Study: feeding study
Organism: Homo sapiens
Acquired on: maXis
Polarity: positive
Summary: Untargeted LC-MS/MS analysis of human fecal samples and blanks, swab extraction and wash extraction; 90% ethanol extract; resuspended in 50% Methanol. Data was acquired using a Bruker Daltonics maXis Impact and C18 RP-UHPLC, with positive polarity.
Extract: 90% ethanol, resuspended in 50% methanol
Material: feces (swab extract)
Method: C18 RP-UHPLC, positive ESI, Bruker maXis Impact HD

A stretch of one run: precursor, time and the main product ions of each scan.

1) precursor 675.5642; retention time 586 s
357.283[100]
358.286[25]
339.273[14]
283.266[10]
265.255[8]
261.189[7]
311.277[7]
321.261[6]
163.149[6]
247.172[6]
215.181[5]
329.162[5]
123.043[5]
149.135[5]
275.203[5]
147.117[5]
161.134[4]
247.245[4]

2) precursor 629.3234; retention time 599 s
329.162[100]
123.043[77]
627.541[62]
123.081[53]
137.059[51]
255.124[47]
311.149[46]
209.081[46]
195.102[44]
181.085[40]
295.157[38]
323.149[37]
627.314[35]
327.144[34]
97.065[32]
341.159[31]
237.112[31]
193.086[30]

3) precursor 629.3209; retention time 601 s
329.161[100]
123.043[77]
627.538[66]
123.081[65]
181.086[64]
255.124[62]
137.058[61]
195.102[60]
197.080[60]
209.081[48]
323.150[47]
237.115[43]
341.160[43]
325.164[41]
295.155[35]
235.134[34]
211.096[31]
124.087[31]

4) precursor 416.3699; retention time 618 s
151.077[100]
416.371[22]
150.069[20]
191.109[19]
152.083[16]
177.094[9]
123.081[8]
205.124[5]
97.066[5]

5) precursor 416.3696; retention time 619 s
151.077[100]
416.370[24]
150.069[20]
191.109[18]
152.083[14]
123.081[6]
177.093[6]

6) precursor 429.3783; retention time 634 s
165.093[100]
177.093[15]
164.085[14]
205.125[13]
163.114[11]
166.096[10]
191.109[10]
429.379[8]
149.097[8]
137.097[6]
219.140[6]

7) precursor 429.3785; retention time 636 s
165.093[100]
164.085[16]
205.125[13]
177.093[11]
163.114[11]
166.097[11]
191.109[10]
149.097[8]
429.378[7]
219.140[6]
137.098[5]
175.114[4]

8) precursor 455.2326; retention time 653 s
124.088[100]
123.082[94]
209.082[45]
97.066[40]
123.043[38]
109.101[33]
137.099[32]
125.097[31]
237.113[30]
113.060[30]
121.064[29]
181.085[29]
193.088[25]
101.062[24]
235.135[23]
137.059[23]
99.045[23]
109.067[21]

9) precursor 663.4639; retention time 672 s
495.274[100]
551.336[54]
439.210[39]
496.278[38]
607.400[29]
552.341[27]
383.148[11]
608.408[11]
663.463[10]
440.214[9]
123.082[7]
497.282[7]
553.344[6]
124.087[5]
123.043[4]
137.060[4]

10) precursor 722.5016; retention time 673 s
551.336[100]
607.402[87]
495.274[78]
663.465[58]
608.403[38]
552.341[33]
664.465[30]
496.277[22]
685.446[15]
439.210[13]
665.470[9]
609.413[7]
123.082[6]
686.450[5]
497.282[5]
553.344[5]
255.123[4]

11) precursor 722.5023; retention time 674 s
551.338[100]
607.401[88]
495.274[83]
663.465[60]
552.341[39]
608.404[36]
664.467[28]
496.281[26]
439.210[18]
685.448[15]
609.409[9]
665.470[7]
553.343[6]
255.127[4]

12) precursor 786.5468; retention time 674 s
124.088[100]
551.338[48]
607.401[44]
495.272[37]
663.463[34]
664.467[20]
608.404[17]
552.338[15]
496.277[10]
122.098[8]
123.041[8]
125.092[7]
253.109[7]
123.082[6]
385.188[6]
439.220[5]
237.111[5]
665.471[4]

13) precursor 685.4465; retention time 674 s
685.447[100]
123.082[14]
123.044[9]
209.081[9]
329.161[8]
341.159[7]
255.124[6]
109.104[5]
385.192[5]
137.098[5]
137.060[5]
197.082[4]
139.075[4]
323.154[4]
181.088[4]
211.101[4]
124.091[4]
253.145[4]

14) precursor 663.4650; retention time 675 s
495.274[100]
551.339[62]
496.276[38]
439.211[37]
607.401[31]
552.341[24]
608.405[13]
383.149[11]
663.465[11]
440.215[8]
497.280[6]
553.342[4]

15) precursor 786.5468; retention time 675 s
124.088[100]
607.401[43]
551.337[39]
663.467[32]
495.273[28]
664.468[22]
608.403[21]
552.340[18]
125.092[9]
496.279[9]
123.084[8]
123.044[7]
122.098[7]
253.107[5]
483.260[5]
237.112[5]
439.217[5]
197.079[4]

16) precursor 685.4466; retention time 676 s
685.448[100]
123.082[11]
123.044[9]
195.104[7]
209.082[7]
137.058[6]
99.047[6]
295.156[6]
181.088[6]
223.098[5]
251.130[5]
139.115[5]
323.152[5]
124.090[5]
329.161[5]
253.107[5]
183.065[5]
97.066[4]

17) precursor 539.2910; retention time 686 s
282.284[100]
299.310[21]
283.286[20]
281.300[16]
124.088[10]
123.082[5]

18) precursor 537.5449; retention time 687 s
282.284[100]
283.287[21]
281.299[15]
299.310[15]
124.088[7]
123.081[5]
300.313[4]
97.066[4]

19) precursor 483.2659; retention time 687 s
124.088[100]
123.082[64]
137.099[26]
121.103[21]
97.065[19]
481.272[19]
113.061[18]
123.043[17]
139.077[16]
195.102[15]
295.158[14]
179.108[14]
111.081[13]
99.043[13]
235.134[13]
223.097[13]
123.120[13]
177.092[12]

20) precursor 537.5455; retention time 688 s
282.284[100]
283.288[20]
299.310[18]
281.300[17]

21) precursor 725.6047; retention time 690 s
725.602[100]
495.276[15]
551.340[13]
123.083[11]
123.043[10]
607.404[9]
237.115[8]
197.082[8]
663.462[7]
552.342[6]
685.436[6]
195.100[6]
209.082[6]
137.061[5]
608.405[5]
664.473[5]
97.066[5]
329.157[5]

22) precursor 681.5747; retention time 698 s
681.576[100]
123.042[13]
181.088[11]
137.061[11]
209.082[10]
311.156[10]
123.082[9]
124.089[8]
397.191[8]
195.104[7]
179.111[7]
237.111[7]
167.110[6]
97.065[6]
111.084[6]
323.149[6]
99.047[6]
295.121[6]

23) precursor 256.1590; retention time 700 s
137.099[100]
123.082[31]
109.103[26]
139.078[24]
179.109[22]
95.086[18]
97.067[13]
99.047[12]
138.102[10]
122.075[10]
79.056[9]
93.072[9]
121.103[9]
109.069[7]
107.088[6]
111.083[6]
105.071[5]
159.119[5]

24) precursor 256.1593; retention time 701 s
137.099[100]
139.078[33]
123.082[28]
109.103[24]
95.087[23]
179.110[19]
122.074[17]
138.101[16]
109.065[11]
97.068[10]
151.077[10]
159.084[8]
122.097[8]
100.075[8]
91.056[8]
111.048[7]
99.045[7]
125.060[6]

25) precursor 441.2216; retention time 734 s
123.044[100]
237.117[67]
181.088[52]
255.127[49]
209.081[47]
197.082[44]
267.127[43]
223.098[43]
179.074[31]
251.132[29]
121.065[29]
137.061[27]
193.088[27]
439.240[24]
195.102[24]
177.092[23]
295.159[21]
165.056[21]

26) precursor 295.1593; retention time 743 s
179.073[100]
237.115[76]
293.180[17]
293.144[15]
295.160[14]
123.046[11]
137.063[10]
207.104[10]
163.078[10]
235.102[10]
195.105[10]
221.121[8]
235.137[8]
123.082[7]
179.108[7]
181.090[6]
183.069[6]
238.115[6]

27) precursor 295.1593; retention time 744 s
237.117[100]
179.074[92]
293.143[28]
195.104[25]
235.099[23]
295.157[20]
223.096[15]
123.046[13]
238.118[13]
293.181[11]
123.082[11]
207.105[9]
180.077[8]
137.098[8]
165.092[8]
95.049[8]
235.138[7]
265.107[6]

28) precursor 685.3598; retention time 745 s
123.044[100]
329.168[65]
181.089[50]
209.084[50]
197.084[44]
323.157[42]
381.200[41]
255.128[38]
251.133[37]
325.170[36]
367.182[35]
385.191[35]
295.160[34]
237.117[34]
193.088[32]
223.098[32]
179.073[32]
683.373[30]

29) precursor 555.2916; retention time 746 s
123.045[100]
237.117[55]
209.084[50]
181.088[47]
137.061[45]
553.308[43]
195.104[42]
295.162[41]
267.129[40]
197.084[37]
235.136[36]
555.292[35]
255.127[35]
293.145[35]
179.074[33]
283.123[28]
223.099[26]
177.094[25]

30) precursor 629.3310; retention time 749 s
329.166[100]
123.045[72]
181.089[68]
209.087[50]
311.154[44]
341.167[42]
197.083[41]
255.127[39]
323.153[35]
137.061[33]
223.100[33]
195.104[32]
237.116[32]
313.171[29]
325.169[29]
627.349[28]
295.158[27]
629.338[26]

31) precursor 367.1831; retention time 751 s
237.116[100]
123.046[63]
209.085[63]
179.072[51]
181.089[48]
183.066[46]
121.065[30]
365.202[30]
367.184[26]
223.101[25]
193.089[21]
307.161[21]
137.061[19]
177.092[17]
365.167[17]
165.056[16]
165.091[14]
309.178[14]

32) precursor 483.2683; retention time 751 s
237.117[100]
123.045[93]
209.084[66]
181.088[60]
179.074[45]
193.089[44]
221.121[44]
137.061[43]
223.099[40]
253.110[39]
197.083[38]
251.131[35]
295.159[34]
483.264[33]
179.111[32]
195.104[32]
235.138[32]
293.145[31]

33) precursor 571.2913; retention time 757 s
123.045[100]
329.166[86]
237.117[75]
197.085[60]
209.084[56]
181.088[55]
223.101[47]
569.307[42]
137.061[42]
221.120[40]
267.126[38]
295.160[37]
311.154[36]
195.105[31]
255.128[29]
179.071[27]
121.065[26]
183.069[25]

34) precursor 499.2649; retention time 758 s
123.045[100]
237.116[91]
255.129[72]
181.089[65]
223.101[53]
197.084[51]
195.105[48]
209.083[47]
295.161[44]
235.137[36]
137.060[36]
165.056[33]
251.132[30]
179.072[30]
193.089[29]
497.284[27]
267.131[26]
239.099[26]

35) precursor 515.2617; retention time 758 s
123.045[100]
237.116[62]
137.061[52]
197.084[41]
181.089[39]
255.127[39]
267.129[38]
295.160[37]
195.105[36]
223.098[35]
193.088[34]
209.086[33]
325.171[24]
179.072[24]
251.132[21]
513.288[21]
97.068[19]
183.068[19]

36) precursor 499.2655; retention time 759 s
123.045[100]
181.089[70]
255.127[53]
237.116[50]
195.105[41]
179.073[40]
209.086[39]
223.100[37]
137.061[36]
235.138[34]
197.084[32]
295.159[29]
251.131[27]
193.088[27]
499.266[26]
179.110[25]
253.113[24]
183.067[24]

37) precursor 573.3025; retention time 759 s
123.045[100]
329.167[95]
197.085[64]
195.104[53]
255.128[52]
181.090[47]
137.061[45]
223.100[45]
313.169[39]
295.158[38]
237.117[37]
311.154[37]
193.089[35]
571.317[35]
235.138[34]
209.084[34]
573.305[30]
571.486[28]

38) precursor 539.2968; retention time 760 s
123.045[100]
237.117[62]
181.090[60]
195.106[41]
235.137[41]
539.292[38]
295.159[37]
209.085[37]
251.132[36]
267.127[29]
197.083[29]
193.088[28]
537.271[27]
251.098[26]
265.110[25]
295.125[25]
293.144[24]
179.073[23]

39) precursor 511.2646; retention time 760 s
123.046[100]
209.084[65]
267.127[56]
237.117[44]
197.084[39]
253.110[37]
223.102[36]
181.089[36]
193.088[33]
251.135[32]
137.061[28]
509.263[27]
195.106[24]
323.157[23]
179.071[22]
125.024[22]
279.161[22]
253.148[21]

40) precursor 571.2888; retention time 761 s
123.045[100]
181.088[71]
329.166[68]
237.116[60]
255.129[53]
209.085[52]
197.085[48]
295.160[47]
137.060[41]
569.310[41]
267.130[38]
195.104[34]
311.156[32]
193.089[30]
325.171[26]
269.145[26]
221.121[25]
177.093[24]

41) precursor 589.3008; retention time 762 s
587.565[100]
329.168[29]
123.044[27]
137.062[18]
255.128[17]
197.084[16]
181.089[14]
209.084[13]
237.117[13]
195.103[12]
295.161[10]
179.070[9]
587.494[9]
589.302[9]
251.131[8]
587.320[8]
269.141[8]
311.155[7]

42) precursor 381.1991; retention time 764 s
209.083[100]
381.194[38]
123.044[37]
195.105[26]
179.071[25]
193.089[25]
181.089[25]
379.184[24]
321.139[24]
223.101[21]
237.116[19]
323.157[19]
179.109[18]
207.106[17]
163.078[14]
321.179[14]
121.068[13]
255.127[13]

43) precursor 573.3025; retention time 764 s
123.045[100]
329.167[87]
181.089[65]
137.062[46]
237.117[46]
209.084[45]
195.104[42]
197.084[35]
255.127[34]
295.160[32]
267.128[30]
165.057[28]
311.158[26]
183.068[26]
571.489[25]
179.073[24]
313.171[23]
193.087[23]

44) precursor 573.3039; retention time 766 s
123.045[100]
329.167[81]
181.088[65]
197.084[57]
137.061[56]
209.085[53]
255.129[50]
237.117[36]
183.067[35]
295.159[34]
267.127[32]
179.075[31]
571.490[30]
223.101[28]
195.106[27]
311.156[26]
235.138[23]
253.113[22]

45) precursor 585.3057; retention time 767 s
123.046[100]
197.084[99]
329.164[97]
209.081[91]
267.128[84]
137.060[76]
295.159[73]
193.089[72]
323.155[70]
311.157[66]
237.116[63]
283.123[60]
195.104[58]
181.089[58]
253.111[53]
313.170[52]
255.129[52]
183.067[46]

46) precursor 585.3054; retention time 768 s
123.045[100]
209.084[72]
295.159[69]
329.167[69]
181.088[69]
311.159[62]
195.104[61]
255.128[58]
267.127[57]
197.084[44]
341.168[43]
237.114[41]
253.115[40]
137.061[37]
281.144[33]
283.122[31]
583.302[30]
223.100[28]

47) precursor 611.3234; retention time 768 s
609.354[100]
123.045[95]
209.084[62]
329.166[51]
237.117[43]
181.088[42]
295.159[40]
311.157[39]
341.166[37]
255.127[35]
323.155[35]
193.089[29]
197.084[28]
307.162[27]
223.101[27]
309.142[25]
179.072[25]
137.060[25]

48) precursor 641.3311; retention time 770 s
123.045[100]
329.168[69]
181.088[61]
197.085[59]
209.085[45]
323.159[45]
295.162[44]
341.168[44]
311.155[40]
223.102[39]
137.061[39]
195.104[39]
267.128[38]
337.172[36]
255.128[35]
211.100[35]
641.336[33]
369.200[30]

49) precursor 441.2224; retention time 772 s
123.044[100]
237.116[68]
255.127[49]
209.085[44]
181.088[42]
197.084[39]
137.060[30]
267.125[30]
193.087[30]
179.072[29]
235.137[27]
251.134[26]
195.105[26]
223.101[26]
121.066[24]
439.243[23]
179.110[22]
283.124[22]

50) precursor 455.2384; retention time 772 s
209.085[100]
123.045[66]
197.084[48]
255.128[44]
181.089[37]
195.105[36]
193.090[35]
237.116[35]
267.127[35]
455.234[31]
177.096[27]
221.124[27]
295.160[27]
235.137[26]
251.132[25]
253.110[24]
137.062[23]
453.223[22]

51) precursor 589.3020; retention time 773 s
329.167[100]
587.565[87]
123.045[84]
197.085[74]
255.127[69]
181.088[62]
195.104[43]
137.061[38]
283.126[30]
587.319[29]
271.124[27]
267.127[26]
165.056[25]
209.085[24]
311.156[20]
207.104[20]
251.132[20]
183.069[20]

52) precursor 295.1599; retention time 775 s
237.115[100]
179.073[100]
235.098[24]
295.159[22]
195.103[20]
235.134[15]
293.147[15]
181.089[10]
293.174[10]
123.046[10]
123.082[8]
238.121[8]
137.063[7]
207.103[7]
205.090[7]
180.076[7]
236.132[6]
221.117[6]

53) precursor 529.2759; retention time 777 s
123.045[100]
209.084[96]
197.083[58]
181.089[55]
195.104[54]
255.129[48]
137.061[46]
223.101[40]
267.127[39]
283.124[38]
237.116[37]
529.276[31]
251.133[28]
211.100[25]
179.110[25]
183.070[24]
269.145[24]
193.086[24]

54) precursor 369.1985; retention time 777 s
209.084[100]
183.067[76]
123.045[72]
237.116[68]
181.088[64]
179.074[58]
223.099[40]
369.199[35]
255.128[30]
367.183[30]
193.087[26]
195.104[26]
367.218[24]
163.077[21]
197.083[20]
121.065[20]
177.094[19]
125.024[19]

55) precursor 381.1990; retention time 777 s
209.084[100]
381.197[46]
237.118[38]
123.045[36]
121.065[32]
179.073[28]
195.104[28]
321.138[25]
379.186[25]
223.101[23]
379.217[22]
323.154[22]
179.109[21]
251.131[17]
177.093[16]
253.112[15]
235.136[15]
251.095[15]

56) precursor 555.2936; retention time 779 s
123.045[100]
237.118[74]
181.090[65]
195.105[59]
137.060[57]
255.127[54]
295.159[52]
223.099[49]
209.085[48]
311.154[46]
251.133[43]
197.082[41]
553.306[33]
193.089[32]
163.077[30]
309.176[28]
265.114[28]
277.149[27]

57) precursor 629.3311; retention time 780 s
329.166[100]
123.045[72]
255.130[59]
181.088[58]
311.155[50]
237.117[45]
197.085[45]
137.060[45]
195.104[44]
323.156[43]
209.083[38]
325.171[34]
629.324[33]
341.168[31]
313.171[29]
183.069[28]
251.132[26]
267.128[23]

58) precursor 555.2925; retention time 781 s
123.045[100]
237.117[76]
209.084[54]
181.088[49]
223.100[47]
195.104[46]
137.061[39]
251.132[37]
255.127[34]
197.084[33]
553.312[32]
311.155[31]
309.138[30]
307.164[30]
163.079[27]
295.156[25]
177.094[24]
295.123[24]

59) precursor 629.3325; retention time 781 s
329.166[100]
123.045[96]
255.129[65]
137.062[60]
209.085[58]
197.083[54]
311.155[52]
237.116[51]
181.090[50]
183.067[41]
323.159[39]
251.135[37]
341.168[37]
313.170[36]
195.103[36]
295.160[35]
627.344[33]
253.147[31]

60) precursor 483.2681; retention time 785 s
123.044[100]
237.115[73]
295.159[68]
209.084[60]
181.088[59]
195.104[58]
481.287[55]
481.255[52]
197.083[49]
483.266[47]
223.101[44]
267.127[41]
179.071[39]
177.093[33]
277.149[33]
293.146[31]
309.138[31]
193.087[31]

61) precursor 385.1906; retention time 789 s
255.125[100]
123.044[80]
183.066[56]
237.114[43]
121.065[39]
181.085[37]
179.071[34]
197.081[29]
195.104[21]
123.083[21]
137.059[19]
383.211[17]
223.099[17]
179.107[17]
383.249[17]
221.121[15]
253.145[13]
163.077[12]

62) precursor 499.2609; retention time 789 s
237.114[100]
123.045[99]
181.088[75]
195.103[65]
255.126[62]
497.282[51]
499.264[51]
197.082[49]
295.158[49]
137.061[44]
209.084[44]
267.124[43]
223.098[41]
251.133[41]
179.072[39]
311.151[37]
235.135[35]
193.088[35]

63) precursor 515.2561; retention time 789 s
123.044[100]
181.086[52]
255.125[52]
137.060[46]
197.082[42]
195.104[39]
237.114[38]
325.168[38]
209.082[37]
267.126[36]
513.283[35]
513.304[35]
295.158[32]
193.087[28]
251.131[28]
223.100[28]
235.135[25]
179.073[25]

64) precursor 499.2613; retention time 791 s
123.043[100]
237.114[76]
181.086[75]
195.103[60]
497.279[58]
197.082[52]
193.088[50]
295.156[43]
255.125[41]
209.082[39]
251.132[37]
499.264[36]
179.071[36]
223.098[35]
253.108[34]
253.143[30]
235.137[29]
179.108[29]

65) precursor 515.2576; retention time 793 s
123.044[100]
137.060[67]
197.083[51]
181.088[49]
209.083[48]
513.308[40]
237.113[39]
267.124[38]
223.098[38]
251.129[36]
211.098[34]
195.103[33]
269.142[31]
255.126[31]
515.254[27]
383.208[25]
139.075[25]
179.107[24]

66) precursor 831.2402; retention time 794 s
831.240[100]
828.488[25]
828.288[24]
828.092[16]
828.697[13]
798.215[13]
827.888[12]
226.958[11]
819.280[11]
798.475[9]
144.080[9]
166.094[9]
828.884[8]
133.089[7]
801.871[6]
797.968[6]
819.681[6]
801.678[6]

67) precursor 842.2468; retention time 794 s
226.956[100]
842.246[92]
362.933[31]
430.925[27]
177.117[18]
133.088[18]
158.967[17]
809.227[15]
144.081[14]
294.943[12]
188.109[11]
166.091[11]
809.476[11]
210.120[10]
808.978[9]
227.960[9]
828.288[8]
839.882[8]

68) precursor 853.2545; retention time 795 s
853.256[100]
226.958[62]
144.080[29]
133.089[27]
188.108[26]
177.115[23]
166.092[22]
232.133[20]
210.121[16]
820.232[16]
820.734[15]
242.930[15]
851.494[15]
801.677[14]
447.919[12]
430.925[12]
362.936[12]
89.062[11]

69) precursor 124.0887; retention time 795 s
122.098[100]
121.090[40]
106.067[29]
107.074[26]
79.056[20]
124.087[16]
120.083[11]
77.040[7]
108.057[5]
105.047[5]
95.051[5]
105.071[5]
83.062[5]
80.060[4]

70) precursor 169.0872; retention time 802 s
84.960[100]
123.081[24]
102.971[12]
109.065[6]
72.939[6]
116.972[5]
79.054[4]
81.070[4]
110.066[4]
